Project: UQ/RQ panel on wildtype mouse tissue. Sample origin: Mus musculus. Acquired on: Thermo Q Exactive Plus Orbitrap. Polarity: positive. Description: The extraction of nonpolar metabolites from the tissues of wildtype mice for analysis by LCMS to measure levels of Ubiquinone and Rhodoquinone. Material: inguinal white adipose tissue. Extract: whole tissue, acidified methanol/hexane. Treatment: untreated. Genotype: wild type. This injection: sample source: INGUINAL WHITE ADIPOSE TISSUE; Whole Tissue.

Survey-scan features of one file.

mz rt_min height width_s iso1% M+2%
818.6 9.49 8.8e3 3 - -
672.5 9.50 2.0e4 16 - -
657.5 9.50 1.4e4 2 - -
646.8 9.50 1.1e4 2 - -
613.6 9.51 2.5e4 1 - -
610.6 9.51 2.2e4 1 - -
629.5 9.51 1.9e4 6 - -
773.6 9.51 1.8e4 1 - -
757.6 9.51 1.4e4 1 - -
661.5 9.51 1.1e4 2 - -
743.5 9.51 1.1e4 2 - -
904.7 9.51 1.0e4 1 - -
638.6 9.51 1.8e4 2 - -
857.7 9.51 2.3e4 2 - -
610.6 9.51 2.1e4 1 - -
601.5 9.51 1.6e4 2 38 -
943.7 9.52 2.3e4 2 - -
604.5 9.52 2.3e4 3 - -
773.6 9.52 1.8e4 1 - -
877.7 9.52 1.4e4 1 - -
659.5 9.52 1.4e4 2 - -
744.6 9.52 1.2e4 6 - -
829.6 9.52 1.1e4 1 - -
805.6 9.52 9.5e3 1 - -
628.5 9.52 2.1e4 6 - -
661.5 9.52 9.3e3 1 - -
641.4 9.53 3.5e4 2 - -
610.6 9.53 2.2e4 1 56 -
877.7 9.53 1.9e4 1 - -
638.6 9.53 1.5e4 1 - -
880.8 9.53 1.0e4 2 - -
844.7 9.53 9.4e3 2 - -
790.6 9.53 8.8e3 1 - -
857.7 9.53 2.7e4 1 - -
613.6 9.53 2.6e4 2 - -
787.6 9.53 2.3e4 14 - -
696.7 9.53 2.0e4 1 - -
757.6 9.53 1.4e4 2 - -
771.6 9.53 1.2e4 4 - -
703.5 9.53 1.2e4 3 - -
738.5 9.53 9.5e3 2 - -
877.7 9.53 1.6e4 2 - -
900.7 9.53 1.2e4 6 - -
611.6 9.53 8.7e3 2 - -
773.5 9.54 1.7e4 1 - -
638.6 9.54 1.7e4 2 - -
696.6 9.54 2.0e4 2 62 -
629.5 9.54 1.6e4 2 - -
601.5 9.54 1.4e4 2 40 -
646.8 9.54 1.3e4 3 - -
614.8 9.54 1.0e4 3 - -
852.7 9.54 9.1e3 3 - -
857.7 9.55 2.9e4 1 - -
943.7 9.55 2.8e4 6 - -
641.4 9.55 2.5e4 1 - -
610.6 9.55 2.4e4 1 - -
702.4 9.55 2.3e4 7 - -
859.7 9.55 2.0e4 26 - -
835.6 9.55 2.0e4 13 - -
843.7 9.55 1.8e4 3 - -
731.5 9.55 1.7e4 3 - -
657.5 9.55 1.6e4 1 - -
829.6 9.55 1.4e4 1 - -
745.5 9.55 1.4e4 4 - -
796.6 9.55 1.0e4 1 - -
662.7 9.55 9.9e3 2 - -
714.7 9.55 9.8e3 1 - -
824.6 9.55 8.7e3 5 - -
642.5 9.55 1.7e4 11 - -
757.6 9.55 1.6e4 1 - -
743.6 9.56 1.0e4 1 - -
604.5 9.56 2.6e4 8 - -
613.6 9.56 2.5e4 1 - -
815.6 9.56 1.7e4 17 - -
823.6 9.56 1.7e4 6 - -
817.6 9.56 1.4e4 5 - -
757.6 9.56 1.3e4 1 - -
698.8 9.56 9.6e3 2 - -
899.7 9.56 2.6e4 13 - -
644.5 9.56 2.4e4 7 - -
825.6 9.56 1.8e4 9 - -
730.5 9.56 1.4e4 1 - -
796.5 9.56 1.3e4 3 - -
968.7 9.56 9.9e3 7 - -
966.7 9.56 9.3e3 3 - -
668.6 9.56 2.7e4 2 - -
628.5 9.56 2.0e4 2 - -
877.7 9.56 1.4e4 2 - -
661.5 9.56 1.2e4 4 - -
656.5 9.56 9.6e3 1 - -
657.5 9.57 1.6e4 1 - -
729.5 9.57 1.1e4 13 - -
625.4 9.57 3.8e4 7 18 -
610.6 9.57 2.3e4 1 - -
621.4 9.57 2.2e4 1 - -
696.6 9.57 1.7e4 1 58 -
702.5 9.57 1.4e4 8 - -
659.5 9.57 1.4e4 3 - -
689.5 9.57 1.4e4 3 - -
757.6 9.57 1.3e4 1 - -
874.8 9.57 1.3e4 3 - -
843.7 9.58 2.0e4 1 - -
629.5 9.58 1.8e4 2 - -
797.6 9.58 1.1e4 1 64 -
699.5 9.58 1.1e4 5 - -
850.7 9.58 9.4e3 4 - -
773.5 9.58 2.1e4 1 - -
888.7 9.58 1.8e4 3 - -
659.5 9.58 1.5e4 3 - -
829.6 9.58 1.5e4 2 - -
646.8 9.58 1.2e4 3 - -
880.8 9.58 1.2e4 4 - -
631.6 9.58 1.1e4 9 - -
611.5 9.58 1.0e4 2 - -
614.8 9.58 9.9e3 2 - -
743.5 9.58 9.4e3 2 - -
687.5 9.58 8.9e3 14 - -
877.7 9.59 1.5e4 3 - -
703.5 9.59 1.1e4 3 - -
601.6 9.59 9.8e3 2 - -
628.5 9.59 2.0e4 3 - -
771.6 9.59 1.2e4 2 - -
973.7 9.59 9.3e3 5 - -
656.5 9.59 9.1e3 1 - -
815.6 9.59 1.0e4 1 - -
638.6 9.59 1.8e4 5 45 -
640.6 9.59 1.8e4 18 - -
668.6 9.60 2.5e4 1 - -
642.5 9.60 1.6e4 4 54 -
621.4 9.60 2.6e4 7 - -
657.5 9.60 1.5e4 1 - -
817.6 9.60 1.1e4 3 - -
857.7 9.60 2.6e4 1 - -
843.7 9.60 1.8e4 6 - -
743.5 9.60 1.0e4 1 - -
641.4 9.60 2.5e4 2 - -
610.6 9.60 2.3e4 1 46 -
696.7 9.60 1.9e4 2 64 -
771.5 9.60 9.7e3 2 - -
667.4 9.60 9.3e3 3 - -
829.6 9.61 1.4e4 2 - -
771.6 9.61 1.1e4 2 - -
956.7 9.61 9.1e3 3 - -
610.6 9.61 1.9e4 1 - -
668.6 9.61 2.3e4 1 - -
617.5 9.61 1.2e4 4 - -
657.5 9.62 1.7e4 2 - -
730.6 9.62 1.2e4 7 - -
851.7 9.62 9.5e3 2 79 -
620.4 9.62 4.5e4 5 - -
773.6 9.62 1.9e4 2 - -
781.6 9.62 1.1e4 5 - -
817.6 9.62 9.8e3 1 - -
874.8 9.62 1.2e4 3 - -
644.5 9.62 2.4e4 7 - -
780.6 9.62 8.8e3 2 - -
641.4 9.63 2.9e4 2 - -
879.8 9.63 1.9e4 33 - -
601.5 9.63 1.4e4 5 - -
611.6 9.63 1.1e4 1 - -
815.6 9.63 1.1e4 2 - -
857.7 9.63 2.7e4 2 - -
696.6 9.63 1.8e4 1 - -
629.5 9.63 1.8e4 4 - -
668.6 9.63 2.6e4 1 - -
646.7 9.63 1.1e4 1 - -
900.8 9.63 1.0e4 2 - -
829.6 9.64 1.4e4 3 - -
682.5 9.64 8.8e3 9 - -
613.6 9.64 2.3e4 1 - -
628.5 9.64 2.2e4 4 - -
815.6 9.64 1.4e4 1 - -
817.6 9.64 9.8e3 2 - -
638.6 9.64 1.4e4 1 51 -
966.7 9.65 9.5e3 3 - -
743.5 9.65 8.8e3 2 - -
877.7 9.65 1.5e4 7 - -
852.7 9.65 1.0e4 3 - -
668.6 9.65 2.5e4 1 - -
857.6 9.65 2.5e4 1 - -
610.6 9.65 2.0e4 2 43 -
649.4 9.65 2.4e4 25 - -
773.6 9.65 2.0e4 2 - -
757.6 9.65 1.7e4 3 - -
657.5 9.65 1.6e4 2 - -
659.5 9.65 1.4e4 3 - -
629.5 9.65 1.4e4 1 - -
771.6 9.65 1.1e4 2 - -
656.5 9.65 1.1e4 4 - -
643.5 9.65 9.4e3 12 - -
943.7 9.66 2.3e4 1 - -
878.7 9.66 1.1e4 3 - -
697.6 9.66 1.0e4 1 - -
641.4 9.66 3.1e4 2 - -
661.5 9.66 1.3e4 5 62 -
900.7 9.66 1.3e4 10 - -
741.5 9.66 1.1e4 2 - -
829.6 9.66 1.2e4 1 - -
700.5 9.66 8.7e3 2 - -
668.6 9.67 3.0e4 1 - -
943.7 9.67 2.3e4 3 - -
696.7 9.67 2.2e4 3 - -
743.5 9.67 1.1e4 2 - -
851.7 9.67 9.7e3 3 - -
665.5 9.68 2.8e4 3 - -
766.6 9.68 1.5e4 1 - -
638.6 9.68 1.4e4 1 - -
646.8 9.68 1.1e4 3 - -
702.5 9.68 1.1e4 5 - -
625.4 9.68 2.8e4 1 - -
757.6 9.68 1.1e4 2 - -
633.5 9.68 1.5e4 7 - -
661.5 9.68 9.0e3 3 - -
620.4 9.69 4.1e4 2 - -
629.5 9.69 1.7e4 2 - -
783.6 9.69 1.6e4 12 - -
795.6 9.69 1.2e4 9 - -
743.5 9.69 1.1e4 1 - -
848.7 9.69 1.0e4 1 - -
697.6 9.69 9.7e3 2 - -
857.7 9.69 2.7e4 3 - -
641.4 9.69 2.7e4 3 - -
610.6 9.69 2.5e4 3 40 -
647.5 9.69 2.0e4 2 - -
628.5 9.69 1.9e4 2 - -
773.6 9.69 1.9e4 2 68 -
903.7 9.69 1.3e4 3 - -
611.4 9.69 1.0e4 1 - -
646.8 9.69 1.0e4 1 - -
860.7 9.69 9.8e3 3 - -
668.6 9.69 2.6e4 1 - -
688.5 9.69 1.9e4 7 - -
731.5 9.69 1.4e4 5 - -
659.5 9.69 1.4e4 1 - -
757.6 9.69 1.3e4 3 - -
880.8 9.69 1.0e4 3 - -
656.5 9.69 1.1e4 1 - -
604.5 9.70 2.3e4 2 - -
642.5 9.70 1.7e4 5 - -
704.5 9.70 1.1e4 1 - -
760.6 9.70 2.1e4 2 - -
766.5 9.70 2.0e4 2 - -
730.6 9.70 9.3e3 12 - -
614.6 9.70 3.2e4 1 - -
608.4 9.70 1.8e4 1 - -
613.3 9.70 1.3e4 1 - -
696.4 9.70 1.1e4 1 - -
619.4 9.70 1.1e4 2 - -
652.4 9.70 2.6e4 2 63 28
651.4 9.70 2.1e4 2 - -
874.8 9.70 1.7e4 7 - -
888.8 9.70 1.6e4 3 - -
900.8 9.70 1.5e4 3 - -
615.6 9.71 2.4e4 1 - -
688.7 9.71 1.6e4 1 53 -
605.5 9.71 1.3e4 2 - -
643.9 9.71 9.6e3 1 - -
678.5 9.71 4.0e4 1 - -
760.6 9.71 3.3e4 2 63 -
601.5 9.71 3.0e4 2 45 -
650.4 9.71 2.6e4 2 41 -
606.8 9.71 2.3e4 1 - -
652.6 9.71 2.2e4 1 49 -
631.7 9.71 2.0e4 1 - -
676.4 9.71 1.7e4 2 - -
843.7 9.71 1.5e4 2 - -
707.6 9.71 1.0e4 1 - -
806.5 9.71 9.2e3 2 - -
603.5 9.71 4.7e4 2 - -
636.8 9.71 1.9e4 1 43 -
607.8 9.71 1.6e4 1 62 -
769.6 9.71 1.4e4 3 - -
770.6 9.71 1.3e4 4 - -
804.6 9.71 1.2e4 6 - -
781.6 9.71 1.2e4 2 - -
699.7 9.71 1.1e4 1 - -
624.4 9.71 1.0e4 2 - -
702.7 9.71 9.3e3 1 - -
618.7 9.71 8.7e3 2 - -
658.7 9.71 2.9e4 1 65 -
601.5 9.71 2.5e4 2 - -
606.8 9.71 2.4e4 1 49 -
787.6 9.71 2.0e4 6 - -
821.6 9.71 1.6e4 3 75 -
797.6 9.71 1.5e4 4 - -
624.7 9.71 1.5e4 1 - -
844.7 9.71 1.5e4 8 - -
692.9 9.71 1.4e4 2 - -
705.7 9.71 1.3e4 1 - -
782.6 9.71 1.1e4 2 - -
772.6 9.71 1.1e4 3 - -
852.6 9.71 1.1e4 2 - -
807.6 9.71 1.1e4 3 - -
894.7 9.72 4.2e4 2 - -
648.7 9.72 3.5e4 1 54 16
788.6 9.72 3.2e4 6 71 -
676.7 9.72 2.6e4 1 - -
872.7 9.72 2.5e4 6 65 -
612.7 9.72 2.3e4 3 - -
680.7 9.72 2.2e4 2 - -
658.0 9.72 2.2e4 1 33 -
677.6 9.72 2.1e4 1 - -
839.7 9.72 2.0e4 3 - -
820.6 9.72 1.9e4 2 - -
798.6 9.72 1.8e4 2 - -
661.7 9.72 1.7e4 1 - -
660.7 9.72 1.7e4 2 - -
697.7 9.72 1.6e4 2 - -
717.7 9.72 1.6e4 2 - -
715.7 9.72 1.5e4 2 - -
640.7 9.72 1.3e4 2 - -
616.8 9.72 1.2e4 1 - -
629.7 9.72 1.2e4 1 - -
771.6 9.72 1.2e4 3 - -
743.7 9.72 1.2e4 2 - -
779.6 9.72 1.2e4 2 - -
704.7 9.72 1.1e4 2 - -
655.7 9.72 1.1e4 1 - -
694.7 9.72 1.0e4 4 - -
626.4 9.72 1.0e4 1 - -
667.6 9.72 9.7e3 1 - -
723.6 9.72 9.0e3 5 - -
664.5 9.72 2.9e4 3 - -
898.8 9.72 2.2e4 2 - -
626.7 9.72 2.0e4 1 - -
841.7 9.72 1.9e4 2 - -
716.7 9.72 1.6e4 2 - -
833.6 9.72 1.6e4 6 - -
675.7 9.72 1.4e4 2 - -
808.6 9.72 1.4e4 3 - -
666.7 9.72 1.4e4 2 - -
604.8 9.72 1.4e4 2 - -
794.6 9.72 1.4e4 3 - -
824.6 9.72 1.3e4 3 - -
652.7 9.72 1.3e4 2 - -
744.7 9.72 1.2e4 2 - -
693.7 9.72 1.2e4 2 - -
721.7 9.72 1.1e4 2 - -
805.6 9.72 1.0e4 2 - -
746.7 9.72 1.0e4 2 - -
711.7 9.72 1.0e4 3 - -
739.7 9.72 1.0e4 3 - -
862.6 9.72 9.9e3 5 - -
642.7 9.72 9.7e3 3 - -
826.6 9.72 9.6e3 2 - -
674.7 9.72 9.5e3 2 - -
631.8 9.72 3.6e4 2 - -
621.8 9.72 3.2e4 2 - -
622.7 9.72 3.2e4 2 - -
678.6 9.72 2.5e4 2 - -
690.7 9.72 2.2e4 2 32 -
647.7 9.72 2.2e4 2 - -
613.7 9.72 2.1e4 1 - -
847.6 9.72 2.0e4 2 - -
612.7 9.72 1.9e4 1 - -
677.6 9.72 1.9e4 2 - -
662.7 9.72 1.9e4 2 - -
630.8 9.72 1.8e4 1 - -
699.7 9.72 1.7e4 2 - -
602.8 9.72 1.7e4 1 - -
649.5 9.72 1.5e4 3 - -
762.6 9.72 1.5e4 4 - -
728.7 9.72 1.4e4 2 - -
828.6 9.72 1.3e4 3 - -
780.6 9.72 1.3e4 2 - -
644.7 9.72 1.3e4 1 - -
928.7 9.72 1.2e4 1 - -
727.7 9.72 1.1e4 1 - -
628.8 9.72 1.1e4 3 - -
651.7 9.72 9.8e3 2 - -
683.6 9.72 9.5e3 2 - -
671.7 9.72 8.9e3 2 - -
663.5 9.72 2.9e4 1 - -
636.8 9.72 2.7e4 1 - -
625.8 9.72 2.5e4 2 - -
641.4 9.72 2.4e4 2 - -
658.7 9.72 2.3e4 1 - -
625.4 9.72 2.2e4 1 - -
691.7 9.72 2.2e4 2 71 -
796.6 9.72 1.8e4 2 - -
829.6 9.72 1.7e4 5 - -
681.7 9.72 1.7e4 2 64 -
620.8 9.72 1.7e4 2 - -
614.7 9.72 1.6e4 1 - -
607.8 9.72 1.6e4 2 - -
725.7 9.72 1.5e4 2 - -
718.7 9.72 1.4e4 2 - -
856.7 9.72 1.3e4 2 - -
745.6 9.72 1.2e4 3 - -
617.8 9.72 1.2e4 2 - -
673.6 9.72 1.2e4 2 - -
698.7 9.72 1.1e4 2 - -
756.7 9.72 1.1e4 2 - -
731.6 9.72 1.1e4 2 72 -
609.8 9.72 9.0e3 2 - -
623.7 9.73 3.4e4 1 59 -
689.7 9.73 2.5e4 2 - -
614.6 9.73 2.3e4 3 55 -
688.7 9.73 2.2e4 2 - -
912.7 9.73 1.8e4 1 - -
